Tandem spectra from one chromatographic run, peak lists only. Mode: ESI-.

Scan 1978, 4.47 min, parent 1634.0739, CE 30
78.9578 (13)
152.9948 (11)
241.0119 (25)
283.2643 (37)
303.2332 (25)
304.2241 (4)
304.2646 (4)
419.2563 (10)
581.3098 (8)
885.5513 (100)

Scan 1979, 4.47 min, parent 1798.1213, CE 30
78.9579 (61)
152.9950 (30)
241.0123 (75)
283.2649 (100)
304.2612 (62)
713.0750 (52)
885.5488 (83)
886.5509 (66)
911.5675 (68)
912.5658 (85)

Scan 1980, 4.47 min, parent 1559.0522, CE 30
75.0613 (11)
78.9577 (25)
107.7587 (11)
152.9950 (65)
201.3506 (12)
281.2491 (13)
283.2654 (100)
304.2430 (63)
507.8381 (12)
723.4974 (13)

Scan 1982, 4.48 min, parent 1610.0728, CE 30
78.9578 (26)
152.9950 (17)
223.0006 (8)
241.0131 (34)
279.2326 (41)
281.2483 (31)
283.2651 (39)
304.2446 (26)
713.9045 (5)
861.5499 (100)

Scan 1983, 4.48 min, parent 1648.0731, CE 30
71.1869 (14)
100.9087 (19)
152.9953 (19)
233.9646 (20)
261.9306 (19)
270.6540 (18)
304.2506 (100)
306.2981 (16)
713.1656 (35)

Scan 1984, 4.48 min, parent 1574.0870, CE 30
78.9574 (10)
255.2322 (10)
281.2487 (100)
297.6398 (9)
304.2464 (47)
306.4345 (8)
333.2799 (48)
713.7176 (11)
747.5204 (15)
825.5673 (47)

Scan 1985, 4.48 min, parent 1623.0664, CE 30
78.9577 (20)
125.5622 (15)
135.0849 (14)
152.9950 (25)
176.9155 (15)
279.7397 (14)
283.2662 (100)
304.2505 (69)
419.2579 (16)
1596.0547 (17)

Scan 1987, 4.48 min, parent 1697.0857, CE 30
78.9575 (25)
152.9955 (17)
241.0111 (46)
283.2650 (100)
303.2342 (18)
304.2363 (80)
548.1552 (13)
714.0961 (24)
885.5487 (91)
886.5669 (92)

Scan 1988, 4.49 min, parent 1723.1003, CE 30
78.9581 (33)
90.5409 (26)
241.0127 (49)
251.8436 (27)
283.2639 (97)
304.2293 (82)
304.2693 (47)
398.1594 (31)
713.4110 (32)
861.5384 (100)

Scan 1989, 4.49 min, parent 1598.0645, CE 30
78.9577 (62)
91.8406 (46)
152.9948 (62)
194.4738 (51)
232.3076 (47)
256.4831 (51)
281.2492 (66)
283.2654 (74)
304.2288 (100)
304.6459 (44)

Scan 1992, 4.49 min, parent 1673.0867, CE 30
152.9946 (32)
241.0126 (28)
279.2312 (47)
281.2485 (21)
283.2655 (100)
304.2332 (34)
419.2585 (24)
710.9996 (20)
861.5461 (90)
862.5460 (85)

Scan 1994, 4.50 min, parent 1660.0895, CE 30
213.6138 (20)
283.2652 (23)
304.2297 (59)
304.2704 (36)
712.8146 (35)
831.9713 (19)
911.5608 (100)
939.6282 (23)
1084.1567 (20)
1279.1123 (20)

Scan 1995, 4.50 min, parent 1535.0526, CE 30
152.9941 (17)
281.2487 (100)
282.5978 (12)
304.2350 (38)
304.2722 (21)
342.2495 (12)
477.6387 (11)
699.4937 (15)
713.2692 (22)
786.5370 (16)

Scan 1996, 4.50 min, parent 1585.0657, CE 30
78.9576 (23)
225.0467 (20)
237.1344 (21)
283.2633 (100)
304.2260 (25)
304.2598 (49)
711.0637 (20)
749.5144 (32)
836.5367 (39)
1486.9430 (20)

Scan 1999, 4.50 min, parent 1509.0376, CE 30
108.1238 (41)
108.9328 (34)
131.4297 (30)
190.6229 (31)
300.2978 (32)
304.2346 (100)
640.4666 (31)
662.8093 (35)
727.5912 (35)
760.5164 (53)

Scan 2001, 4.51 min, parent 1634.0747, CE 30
78.9575 (22)
123.1324 (17)
241.0114 (51)
283.2626 (55)
303.2328 (24)
304.2252 (26)
304.2642 (46)
713.0731 (27)
885.5458 (89)
886.5595 (100)

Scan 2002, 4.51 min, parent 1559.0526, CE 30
78.9578 (35)
152.9951 (58)
160.3295 (10)
283.2639 (100)
304.2468 (46)
310.8135 (9)
419.2572 (22)
723.4952 (58)
810.5250 (45)
820.6724 (9)

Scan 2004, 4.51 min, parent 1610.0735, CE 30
78.9577 (5)
142.3690 (4)
241.0124 (16)
279.2326 (20)
283.2643 (31)
304.2506 (27)
713.5144 (5)
763.6319 (5)
861.5510 (100)
1423.1093 (5)

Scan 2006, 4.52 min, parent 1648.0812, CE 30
78.9579 (19)
152.9950 (24)
159.1159 (19)
283.2653 (38)
304.2530 (100)
364.3112 (17)
402.7300 (19)
713.2542 (29)
880.2020 (19)
1155.7406 (19)

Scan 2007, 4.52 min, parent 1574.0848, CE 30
73.1591 (18)
78.9579 (24)
108.1303 (17)
281.2487 (88)
304.2527 (100)
333.2816 (24)
438.6473 (16)
713.6230 (20)
713.7531 (19)
825.5642 (26)

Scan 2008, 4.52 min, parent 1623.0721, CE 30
78.6310 (24)
78.9576 (23)
81.2556 (19)
83.7511 (19)
133.0036 (24)
283.2651 (42)
304.2550 (100)

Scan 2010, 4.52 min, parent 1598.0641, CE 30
122.8709 (24)
152.9954 (92)
227.7557 (26)
237.7403 (25)
283.2651 (100)
291.3218 (28)
304.2340 (70)
713.4128 (36)
910.9725 (25)
1436.3269 (28)

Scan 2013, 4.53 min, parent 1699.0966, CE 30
241.0116 (43)
279.2354 (34)
283.2657 (36)
304.2257 (100)
304.2663 (75)
382.6510 (35)
714.0652 (60)
861.5385 (33)
1626.2726 (33)
1679.4382 (33)

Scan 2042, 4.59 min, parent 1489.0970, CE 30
78.9576 (43)
152.9947 (60)
279.2336 (23)
281.2488 (47)
283.2631 (100)
304.2404 (62)
419.2594 (18)
699.4954 (67)
786.5249 (61)
1098.6093 (13)

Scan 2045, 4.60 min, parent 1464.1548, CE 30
78.9577 (32)
168.0420 (33)
304.2606 (7)
687.5461 (100)

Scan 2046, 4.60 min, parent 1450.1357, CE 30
78.9577 (37)
168.0420 (39)
176.1461 (4)
304.2602 (9)
377.0590 (3)
425.3667 (3)
511.5210 (3)
687.5453 (100)

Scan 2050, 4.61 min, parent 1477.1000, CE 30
78.9576 (21)
304.2393 (96)
307.2649 (31)
325.7642 (21)
605.6776 (21)
687.5449 (100)
711.9996 (22)
773.5326 (19)
808.5212 (20)
909.0796 (24)

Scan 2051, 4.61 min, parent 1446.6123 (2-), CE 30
78.9577 (40)
152.9947 (15)
168.0428 (17)
279.2321 (14)
281.2491 (44)
304.2382 (64)
687.5496 (100)
688.5471 (41)
699.4981 (18)
714.0922 (19)

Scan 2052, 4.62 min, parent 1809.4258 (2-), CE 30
72.4713 (4)
78.9577 (25)
168.0422 (22)
304.2479 (19)
392.6282 (3)
687.5447 (100)
688.5494 (36)
711.0429 (6)
747.5649 (5)
1558.7554 (5)

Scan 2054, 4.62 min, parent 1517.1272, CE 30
78.9576 (23)
93.5083 (9)
168.0418 (18)
304.2287 (48)
304.2707 (24)
502.8872 (10)
687.5461 (100)
714.1501 (18)
1175.7880 (10)
1463.6003 (10)

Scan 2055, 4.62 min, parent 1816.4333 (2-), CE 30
78.9577 (19)
168.0422 (25)
304.2596 (7)
687.5446 (100)
688.5494 (33)
689.5560 (4)
1706.8646 (3)

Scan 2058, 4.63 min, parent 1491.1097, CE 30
78.9577 (17)
139.8464 (4)
168.0424 (19)
251.2023 (6)
304.2589 (20)
333.1329 (4)
655.8799 (4)
687.5446 (100)
713.2277 (6)
1309.0563 (5)

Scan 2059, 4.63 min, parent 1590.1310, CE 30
169.0822 (15)
221.6816 (16)
241.0116 (17)
249.4923 (16)
283.2638 (23)
304.2415 (85)
394.2429 (16)
710.9816 (26)
711.1124 (19)
887.5683 (100)

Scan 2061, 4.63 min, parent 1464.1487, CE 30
78.9577 (23)
168.0422 (27)
687.5449 (100)

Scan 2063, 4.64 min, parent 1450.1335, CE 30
78.9577 (19)
168.0426 (26)
304.2307 (7)
687.5451 (100)

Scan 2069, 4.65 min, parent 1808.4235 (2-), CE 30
78.9578 (8)
168.0422 (28)
226.1106 (6)
271.4990 (5)
279.7606 (5)
304.2390 (32)
456.8369 (5)
687.5458 (100)
688.5476 (35)
1977.8032 (7)

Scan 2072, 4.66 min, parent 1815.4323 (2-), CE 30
78.9574 (11)
91.8326 (8)
130.1819 (7)
168.0419 (26)
204.9537 (7)
304.2467 (39)
687.5467 (100)
688.5458 (45)
994.9403 (7)
1044.8944 (7)

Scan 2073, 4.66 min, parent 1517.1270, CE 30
77.3635 (8)
78.7639 (9)
78.9576 (14)
110.3856 (10)
164.0757 (9)
168.0422 (14)
221.7408 (8)
304.2560 (40)
687.5439 (100)
985.8948 (10)

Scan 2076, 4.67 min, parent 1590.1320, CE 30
95.3995 (12)
96.6525 (13)
241.0124 (48)
283.2633 (50)
304.2548 (65)
305.2495 (19)
530.7037 (13)
712.3095 (15)
712.4396 (12)
887.5684 (100)

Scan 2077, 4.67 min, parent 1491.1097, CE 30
78.9575 (59)
168.0430 (20)
304.2368 (80)
370.7997 (15)
432.4822 (17)
500.2108 (15)
687.5455 (100)
711.0183 (16)
848.1083 (19)
1324.9974 (18)

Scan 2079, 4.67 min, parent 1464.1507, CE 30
78.9577 (29)
168.0424 (32)
304.2236 (5)
304.2642 (6)
687.5453 (100)

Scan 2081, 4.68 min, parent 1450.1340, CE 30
78.9576 (57)
168.0429 (33)
240.8037 (10)
304.2320 (47)
687.5449 (100)
712.5134 (12)
869.2789 (10)
1032.2767 (10)
1036.5750 (10)
1068.5287 (12)

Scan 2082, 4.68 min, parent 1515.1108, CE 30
78.9577 (20)
152.9949 (68)
283.2631 (100)
304.2523 (42)
305.2485 (33)
419.2564 (20)
437.2657 (14)
710.9353 (10)
725.5133 (38)
812.5406 (44)

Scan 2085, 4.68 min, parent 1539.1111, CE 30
92.9063 (16)
123.7569 (17)
152.9952 (32)
165.5846 (16)
283.2661 (82)
304.2483 (100)
419.2570 (20)
624.9282 (19)
749.5110 (27)
836.5473 (30)

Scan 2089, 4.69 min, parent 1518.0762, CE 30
78.9576 (24)
152.9947 (71)
283.2634 (100)
304.2390 (68)
305.2487 (17)
419.2580 (19)
688.5576 (17)
713.0450 (27)
725.5055 (48)
812.5471 (63)

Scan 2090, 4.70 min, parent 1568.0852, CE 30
77.9393 (20)
85.9819 (23)
92.7655 (20)
168.7326 (21)
270.2437 (21)
283.2646 (100)
304.2284 (42)
304.2682 (43)
710.9819 (24)
725.5123 (22)

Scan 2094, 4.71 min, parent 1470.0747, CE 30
114.1108 (6)
118.1161 (6)
227.2011 (71)
255.2327 (100)
304.2428 (34)
340.4121 (7)
690.5074 (86)
712.6995 (8)
712.8160 (6)
1283.3536 (6)

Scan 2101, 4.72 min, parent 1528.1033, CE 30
213.7896 (13)
241.4379 (15)
283.2648 (24)
288.4658 (14)
304.2494 (100)
419.2545 (15)
714.1801 (29)
1054.9435 (13)
1262.5201 (14)
1476.2997 (14)

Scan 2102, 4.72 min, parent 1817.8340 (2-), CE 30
78.9579 (19)
152.9948 (19)
227.2022 (75)
255.2334 (100)
283.2641 (69)
304.2583 (52)
305.2497 (33)
690.5115 (60)
714.2219 (16)
826.5699 (16)

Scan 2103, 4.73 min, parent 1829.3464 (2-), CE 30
78.9577 (25)
152.9948 (21)
227.2014 (61)
255.2333 (100)
283.2630 (73)
304.2252 (22)
304.2648 (21)
690.5046 (47)
713.5624 (42)
3213.2935 (18)

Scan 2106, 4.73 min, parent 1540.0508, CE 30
78.9578 (34)
152.9949 (79)
255.2319 (32)
271.2277 (13)
283.2641 (91)
304.2216 (12)
304.2581 (24)
305.2489 (32)
419.2563 (32)
834.5295 (100)

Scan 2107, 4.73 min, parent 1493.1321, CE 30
78.9577 (40)
168.0420 (51)
217.0158 (8)
269.1089 (7)
304.2240 (14)
304.2660 (16)
569.9210 (9)
649.1108 (8)
690.5183 (9)
713.5619 (100)

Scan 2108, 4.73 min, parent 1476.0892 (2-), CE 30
78.9577 (56)
152.9946 (46)
168.0411 (40)
227.2010 (64)
255.2326 (97)
283.2648 (100)
305.2487 (55)
690.5110 (69)
713.5651 (85)
725.5248 (33)

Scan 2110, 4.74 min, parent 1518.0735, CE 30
78.9576 (44)
152.9949 (63)
283.2639 (100)
304.2216 (16)
304.2590 (45)
305.2495 (41)
419.2562 (38)
725.5125 (51)
812.5359 (43)
1013.3446 (10)

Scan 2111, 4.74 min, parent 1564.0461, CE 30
78.9580 (38)
152.9947 (100)
283.2638 (94)
304.2416 (94)
393.1092 (17)
546.2737 (17)
598.7909 (18)
712.1151 (25)
712.2390 (22)
858.5192 (85)

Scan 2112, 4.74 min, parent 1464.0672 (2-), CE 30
78.9577 (33)
152.9951 (32)
227.2012 (74)
255.2322 (100)
283.2643 (50)
304.2513 (36)
305.2478 (38)
690.5105 (58)
691.5090 (18)
725.5078 (12)

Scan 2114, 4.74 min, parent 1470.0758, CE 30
78.9579 (3)
151.1786 (3)
168.0428 (4)
227.2010 (67)
255.2332 (93)
303.7734 (4)
304.2349 (10)
304.2694 (4)
690.5093 (100)
1397.6078 (3)

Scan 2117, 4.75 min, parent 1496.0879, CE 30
227.2011 (83)
255.2333 (78)
281.2480 (30)
304.2317 (100)
304.2743 (34)
526.0531 (22)
558.3063 (20)
690.5051 (37)
714.2594 (23)
716.5200 (36)

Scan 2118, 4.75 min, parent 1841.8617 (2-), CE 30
78.9582 (23)
152.9949 (24)
227.2024 (32)
304.2455 (100)
305.2483 (26)
711.1356 (27)
768.4776 (22)
954.0167 (23)
1252.0913 (24)
2448.7737 (23)

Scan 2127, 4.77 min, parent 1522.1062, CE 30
155.4358 (13)
227.2012 (64)
243.2544 (12)
253.2167 (21)
255.2331 (43)
281.2500 (73)
304.2598 (33)
711.0226 (13)
716.5272 (100)
996.3597 (13)

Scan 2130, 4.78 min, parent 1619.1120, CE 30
78.9578 (22)
152.9952 (23)
241.0110 (26)
283.2634 (39)
304.2527 (100)
305.2474 (30)
340.1864 (21)
712.5461 (31)
887.5579 (41)
888.5637 (93)

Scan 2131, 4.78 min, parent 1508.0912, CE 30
72.3321 (18)
90.1494 (19)
175.5897 (20)
253.2174 (71)
255.2326 (79)
281.2495 (78)
304.2306 (63)
711.0323 (41)
716.5245 (100)
1166.7814 (23)

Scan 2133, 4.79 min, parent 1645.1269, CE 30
78.9581 (23)
194.2783 (21)
283.2653 (35)
301.9450 (20)
304.2425 (100)
308.4428 (21)
331.2632 (21)
425.3504 (23)
577.7768 (21)
913.5840 (42)

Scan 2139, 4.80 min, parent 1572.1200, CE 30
200.9179 (19)
253.2168 (37)
253.6324 (19)
255.2325 (100)
255.4933 (18)
303.2343 (27)
304.2618 (92)
714.1128 (29)
716.5300 (36)
766.5386 (41)

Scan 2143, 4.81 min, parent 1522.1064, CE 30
227.2006 (15)
253.2169 (86)
255.2320 (100)
281.2471 (28)
304.2343 (71)
464.2123 (14)
713.9678 (26)
716.5246 (93)
1000.6531 (14)
1188.3114 (14)

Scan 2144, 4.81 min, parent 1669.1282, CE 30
78.9577 (33)
152.9952 (19)
241.0105 (44)
283.2639 (86)
304.2343 (45)
305.2490 (58)
595.5574 (13)
711.1042 (15)
887.5690 (100)
888.5708 (76)

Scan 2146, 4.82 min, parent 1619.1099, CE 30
97.8032 (16)
134.2094 (19)
213.8249 (18)
238.3500 (19)
304.2582 (71)
632.6913 (20)
713.0785 (25)
713.2117 (25)
887.5663 (100)
1365.1006 (19)

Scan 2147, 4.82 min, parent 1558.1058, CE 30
73.8315 (28)
121.7503 (26)
253.2180 (29)
255.2331 (98)
303.2336 (49)
304.2320 (100)
711.0990 (27)
716.5235 (44)
766.5451 (39)
970.1490 (29)

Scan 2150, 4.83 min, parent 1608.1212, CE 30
228.4607 (18)
255.2338 (69)
303.2326 (96)
304.2643 (51)
694.9148 (18)
704.4255 (18)
730.9154 (20)
766.5380 (100)
1590.0657 (19)
1596.4564 (17)

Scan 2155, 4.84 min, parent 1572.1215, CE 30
78.9574 (5)
173.2162 (4)
253.2170 (49)
255.2330 (100)
259.2421 (6)
303.2328 (81)
304.2561 (20)
716.5229 (39)
766.5392 (37)
1018.2089 (4)

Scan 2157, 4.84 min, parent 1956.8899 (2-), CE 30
145.7075 (19)
152.9956 (31)
255.2329 (28)
283.2647 (100)
303.2336 (83)
304.2530 (73)
331.2648 (21)
340.1570 (19)
437.2636 (23)
1479.4194 (22)

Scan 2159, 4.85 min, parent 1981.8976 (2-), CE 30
152.9943 (29)
255.2335 (60)
283.2635 (79)
303.2325 (100)
304.2324 (83)
331.2617 (21)
711.0247 (31)
751.5330 (21)
766.5399 (36)
767.5453 (28)

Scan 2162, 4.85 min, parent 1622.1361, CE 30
78.9579 (8)
152.9949 (9)
255.2327 (56)
259.2436 (8)
283.2649 (14)
284.2671 (5)
303.2330 (100)
304.2330 (9)
480.3081 (4)
766.5409 (66)

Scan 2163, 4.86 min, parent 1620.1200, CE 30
78.9577 (15)
152.9944 (42)
283.2644 (100)
304.2335 (28)
331.2643 (14)
419.2561 (25)
428.7127 (7)
713.4263 (12)
751.5288 (48)
838.5632 (65)

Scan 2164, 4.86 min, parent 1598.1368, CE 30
104.9201 (43)
253.2173 (91)
255.2330 (69)
267.6931 (48)
281.2472 (59)
303.2337 (98)
304.2620 (100)
329.8112 (42)
713.0051 (66)
742.5370 (65)

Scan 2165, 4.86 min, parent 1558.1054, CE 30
144.6302 (27)
253.2167 (34)
255.2341 (56)
303.2318 (31)
304.2624 (100)
480.8940 (23)
510.5044 (25)
716.5287 (28)
766.5426 (51)
848.9207 (29)

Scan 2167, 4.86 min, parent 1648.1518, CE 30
88.7286 (23)
118.7491 (19)
182.8400 (20)
255.2315 (25)
281.2486 (21)
303.2317 (28)
304.2395 (100)
495.5706 (21)
711.0231 (20)
792.5518 (29)

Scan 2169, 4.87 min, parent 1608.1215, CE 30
92.9456 (17)
128.0846 (18)
255.2344 (28)
303.2332 (75)
304.2627 (79)
379.7370 (17)
588.6035 (19)
625.5708 (20)
766.5372 (100)

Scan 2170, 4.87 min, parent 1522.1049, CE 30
132.7452 (13)
167.0403 (13)
253.2176 (93)
253.4292 (15)
255.2330 (82)
277.5806 (13)
304.2347 (53)
328.0645 (15)
711.1088 (20)
716.5234 (100)

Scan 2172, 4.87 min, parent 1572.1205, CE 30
78.9578 (11)
126.9170 (5)
132.3521 (5)
253.2168 (78)
255.2331 (100)
283.2647 (19)
303.2326 (71)
304.2299 (15)
716.5223 (44)
766.5377 (49)

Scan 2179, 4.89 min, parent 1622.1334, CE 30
255.2336 (30)
283.2649 (70)
303.2321 (38)
304.2197 (26)
304.2551 (100)
653.2700 (21)
713.1101 (28)
766.5306 (29)
954.0142 (21)
1122.2397 (21)

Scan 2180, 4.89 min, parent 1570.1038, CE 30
78.9577 (31)
145.3462 (13)
152.9945 (48)
161.0046 (13)
283.2644 (100)
304.2539 (84)
307.8618 (14)
361.4611 (14)
712.8505 (22)
838.5646 (25)

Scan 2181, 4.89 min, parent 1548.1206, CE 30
169.9513 (18)
253.2181 (100)
255.2319 (78)
279.2313 (25)
281.2475 (25)
304.2249 (52)
304.2679 (54)
713.9645 (30)
716.5182 (76)
742.5363 (27)

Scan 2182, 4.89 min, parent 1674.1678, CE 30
134.5169 (9)
210.2664 (9)
253.4297 (9)
259.2417 (11)
281.2488 (56)
303.2318 (100)
304.2505 (46)
461.7963 (10)
711.1317 (11)
792.5529 (69)

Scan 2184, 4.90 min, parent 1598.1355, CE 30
253.2171 (100)
255.2333 (96)
281.2490 (62)
303.2336 (71)
304.2281 (30)
304.2675 (28)
713.4329 (19)
716.5209 (58)
792.5483 (72)
1283.4858 (18)

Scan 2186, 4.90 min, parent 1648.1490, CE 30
75.1436 (16)
101.5275 (16)
303.2322 (24)
304.2350 (100)
482.3578 (18)
713.9769 (17)
781.2274 (19)
905.1815 (20)
1351.0170 (19)
1624.4888 (19)

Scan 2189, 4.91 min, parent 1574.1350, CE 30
253.2177 (26)
255.2327 (64)
279.2334 (100)
281.2501 (22)
304.2456 (39)
397.7548 (6)
421.1854 (6)
429.6192 (7)
459.7206 (6)
742.5396 (52)

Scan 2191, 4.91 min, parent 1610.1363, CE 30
160.5754 (28)
279.2339 (37)
281.2473 (38)
303.2332 (31)
304.2574 (100)
341.4285 (27)
710.9931 (30)
742.5358 (33)
822.1607 (32)
1142.6141 (29)

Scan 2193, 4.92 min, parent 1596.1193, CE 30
78.9580 (14)
152.9947 (27)
238.1781 (14)
283.2647 (75)
304.2419 (100)
713.0098 (24)
751.5221 (17)
838.5583 (18)
938.3690 (21)
1060.1063 (15)

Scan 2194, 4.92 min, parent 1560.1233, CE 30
255.2314 (48)
279.2334 (100)
304.2331 (38)
304.2679 (17)
342.1323 (16)
536.1238 (15)
615.5814 (16)
711.3434 (16)
715.5915 (18)
742.5411 (67)

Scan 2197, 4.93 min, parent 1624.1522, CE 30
94.9654 (11)
253.2165 (12)
255.2326 (42)
279.2331 (83)
281.2482 (62)
303.2328 (100)
304.2383 (55)
712.8981 (21)
742.5403 (69)
792.5511 (56)

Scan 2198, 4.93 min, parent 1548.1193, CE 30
152.9958 (35)
253.2176 (100)
255.2325 (90)
279.2348 (74)
283.2638 (88)
304.2316 (89)
304.2719 (43)
716.5248 (51)
742.5355 (33)
788.5358 (31)

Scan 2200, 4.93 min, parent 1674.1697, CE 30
182.7030 (20)
281.2469 (32)
303.2338 (100)
304.2545 (91)
682.2986 (21)
712.9148 (22)
792.5540 (38)
793.5550 (39)
1088.0778 (22)
1452.5247 (24)

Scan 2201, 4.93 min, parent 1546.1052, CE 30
78.9577 (32)
152.9951 (37)
281.2486 (38)
283.2644 (100)
304.2371 (27)
419.2567 (18)
437.2657 (8)
701.5135 (35)
714.3822 (7)
788.5479 (33)

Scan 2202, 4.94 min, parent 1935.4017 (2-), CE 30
78.9575 (31)
152.9948 (29)
246.1261 (21)
255.2338 (29)
279.2328 (88)
281.2483 (75)
283.2640 (100)
304.2272 (29)
304.2619 (28)
742.5375 (26)

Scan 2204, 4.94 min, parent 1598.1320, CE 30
78.9577 (40)
152.9952 (62)
255.2325 (42)
283.2637 (100)
284.2685 (36)
299.1114 (34)
304.2261 (63)
304.2690 (92)
488.5877 (35)
712.5086 (44)

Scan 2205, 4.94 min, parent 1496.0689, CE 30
83.0499 (13)
255.2336 (47)
303.2325 (100)
304.2368 (69)
441.4896 (13)
546.6163 (14)
714.3212 (19)
738.5038 (63)
1094.7642 (15)
1314.3169 (13)

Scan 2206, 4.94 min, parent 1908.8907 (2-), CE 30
78.9580 (17)
152.9950 (20)
255.2329 (27)
279.2338 (100)
281.2487 (63)
283.2654 (53)
304.2502 (75)
742.5379 (28)
802.5566 (17)
3331.5120 (17)

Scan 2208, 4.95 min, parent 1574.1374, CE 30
253.2176 (13)
255.2329 (48)
279.2328 (100)
281.2487 (15)
304.2390 (10)
742.5397 (61)

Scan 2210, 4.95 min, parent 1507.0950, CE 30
80.3720 (4)
152.9948 (5)
181.7707 (4)
185.8803 (4)
269.2485 (100)
304.2584 (21)
359.5909 (4)
497.2890 (4)
712.8076 (8)
749.5318 (45)

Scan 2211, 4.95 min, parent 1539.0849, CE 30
152.9952 (64)
281.2508 (19)
283.2639 (100)
304.2371 (50)
419.2587 (26)
701.5101 (48)
788.5294 (14)
888.6948 (13)
957.6948 (14)
1370.9736 (14)

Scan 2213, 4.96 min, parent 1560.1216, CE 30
178.3954 (20)
255.2335 (23)
275.7791 (17)
278.0019 (16)
279.2338 (100)
304.2588 (75)
697.6020 (21)
713.0309 (18)
742.5391 (80)
1552.4657 (17)

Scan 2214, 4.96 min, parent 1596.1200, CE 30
78.9579 (27)
80.0023 (13)
152.9949 (52)
283.2649 (100)
304.2238 (29)
304.2639 (39)
419.2559 (17)
549.2635 (13)
713.1879 (24)
788.5386 (16)

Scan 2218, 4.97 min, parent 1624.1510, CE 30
76.8859 (20)
90.0719 (18)
279.2337 (34)
281.2514 (29)
303.2363 (25)
304.2388 (100)
312.6233 (18)
633.1772 (21)
937.7141 (19)
1044.3838 (20)

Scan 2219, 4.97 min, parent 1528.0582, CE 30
75.0055 (19)
78.9578 (21)
112.7212 (18)
152.9948 (37)
281.2492 (24)
283.2642 (79)
304.2506 (100)
457.9792 (18)
495.1902 (19)
647.4370 (19)

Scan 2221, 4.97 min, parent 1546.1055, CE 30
78.9577 (26)
152.9947 (46)
281.2491 (34)
283.2641 (100)
304.2340 (11)
417.2425 (5)
419.2567 (29)
437.2673 (11)
701.5131 (50)
788.5444 (48)

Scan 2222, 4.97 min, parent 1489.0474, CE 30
197.8100 (10)
254.1861 (10)
269.2484 (100)
275.9886 (10)
279.1596 (9)
304.2303 (19)
454.9828 (9)
714.8734 (12)
749.5330 (48)
1110.3101 (10)

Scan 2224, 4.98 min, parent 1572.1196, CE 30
78.9577 (30)
152.9947 (46)
281.2469 (24)
283.2651 (100)
304.2345 (26)
304.2725 (11)
419.2554 (35)
437.2670 (9)
701.5126 (37)
788.5500 (43)

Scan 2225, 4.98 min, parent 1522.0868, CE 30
130.8266 (10)
141.5418 (14)
217.6153 (10)
255.2331 (66)
303.2333 (100)
303.2675 (13)
304.2494 (44)
711.0950 (14)
738.5037 (49)
1035.9720 (12)

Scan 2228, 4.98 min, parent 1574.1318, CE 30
78.9579 (46)
152.9949 (51)
279.2330 (38)
281.2490 (36)
283.2644 (100)
284.2678 (45)
304.2255 (20)
304.2654 (29)
419.2577 (32)
702.5207 (14)

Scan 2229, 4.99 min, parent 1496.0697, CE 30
255.2334 (35)
303.2333 (100)
304.2445 (82)
304.2802 (16)
306.2631 (15)
686.4133 (15)
727.8297 (18)
738.5056 (76)
772.2593 (15)
815.4008 (21)

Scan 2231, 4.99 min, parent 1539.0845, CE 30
78.9577 (25)
152.9946 (44)
269.2495 (15)
281.2477 (32)
283.2642 (100)
304.2296 (11)
419.2580 (31)
437.2667 (14)
701.5119 (35)
788.5426 (37)

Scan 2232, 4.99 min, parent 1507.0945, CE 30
120.1101 (14)
206.9263 (15)
269.2498 (100)
304.2354 (42)
348.9352 (16)
391.8160 (15)
402.7658 (16)
749.5300 (53)

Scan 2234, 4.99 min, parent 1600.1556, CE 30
92.4254 (18)
195.9767 (21)
279.2331 (100)
281.2484 (36)
304.2648 (63)
713.4377 (20)
742.5353 (34)
768.5462 (35)
1124.0294 (23)
1567.5532 (20)

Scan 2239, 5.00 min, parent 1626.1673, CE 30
112.5740 (12)
130.2763 (12)
279.2309 (89)
281.2489 (85)
304.2541 (58)
306.2471 (11)
313.2504 (12)
712.9376 (21)
768.5517 (100)
803.0509 (12)

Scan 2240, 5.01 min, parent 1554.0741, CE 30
152.9956 (30)
283.2629 (86)
304.2474 (100)
305.3217 (19)
311.9281 (22)
376.9069 (22)
777.1717 (21)
788.5483 (32)
857.0012 (20)

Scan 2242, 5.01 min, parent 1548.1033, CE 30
178.5932 (7)
281.2492 (58)
303.2331 (100)
304.2217 (12)
304.2578 (25)
354.0663 (7)
478.2931 (11)
712.8009 (10)
764.5223 (78)
1502.3265 (8)

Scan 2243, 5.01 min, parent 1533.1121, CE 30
164.7686 (14)
269.2474 (100)
304.2249 (24)
304.2643 (30)
649.0286 (14)
711.1016 (19)
749.5317 (30)
906.1114 (15)

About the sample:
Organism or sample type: Homo sapiens
Mass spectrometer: Thermo Q Exactive HF hybrid Orbitrap
Preparation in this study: Cells extracted with methanol/MTBE; reversed-phase CSH C18 UHPLC with Q Exactive HF Orbitrap, positive and negative ESI; MS-DIAL processing.
This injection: method: reversed phase C18, negative mode; time: 12 days; mass range: highmz; treatment: fatty acid supplementation; genotype: HADHA mutant; material: iPSC-derived cardiomyocytes
Dataset: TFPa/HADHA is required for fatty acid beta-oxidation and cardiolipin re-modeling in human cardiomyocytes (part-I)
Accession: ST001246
